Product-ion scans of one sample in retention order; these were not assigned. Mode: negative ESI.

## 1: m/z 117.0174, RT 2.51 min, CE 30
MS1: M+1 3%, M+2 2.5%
72.007 11
73.028 100
74.023 15
99.007 10
99.924 25
117.017 26

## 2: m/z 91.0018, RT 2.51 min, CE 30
65.013 100

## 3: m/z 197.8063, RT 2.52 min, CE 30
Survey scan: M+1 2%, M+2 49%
160.840 31
162.837 85
197.806 100

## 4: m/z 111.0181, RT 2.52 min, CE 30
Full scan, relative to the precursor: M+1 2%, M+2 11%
67.017 1
67.028 1
68.012 1
83.012 1
111.018 100

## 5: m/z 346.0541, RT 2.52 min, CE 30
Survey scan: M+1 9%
78.957 100
96.968 35
134.045 9
135.029 5
150.978 5
211.000 6
217.930 6
346.054 44

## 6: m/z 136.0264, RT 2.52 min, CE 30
92.024 39
93.021 25
93.027 100

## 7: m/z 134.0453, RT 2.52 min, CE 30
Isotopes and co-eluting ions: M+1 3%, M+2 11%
92.024 100

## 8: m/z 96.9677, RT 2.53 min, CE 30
78.957 100
96.968 19

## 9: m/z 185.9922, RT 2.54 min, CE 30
125.095 10
128.033 100
185.992 7

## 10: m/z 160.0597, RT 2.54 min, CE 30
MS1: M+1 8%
59.012 5
70.028 16
72.044 7
73.028 5
74.023 100
85.028 6
98.023 25
116.033 35
160.059 13

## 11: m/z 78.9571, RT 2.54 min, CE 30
63.961 2
68.448 2
78.957 100

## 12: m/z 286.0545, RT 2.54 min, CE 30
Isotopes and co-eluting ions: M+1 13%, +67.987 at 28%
128.033 29
135.029 100
144.871 5
158.845 19
286.055 5

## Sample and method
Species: Homo sapiens
Material: colorectal cancer cells
Time: 72 h pyruvate deprivation
Strain: RKO
Genotype: wild type (negative control shRNA)
Treatment: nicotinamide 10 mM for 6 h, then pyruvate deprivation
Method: negative mode, HSS T3 reversed phase
Data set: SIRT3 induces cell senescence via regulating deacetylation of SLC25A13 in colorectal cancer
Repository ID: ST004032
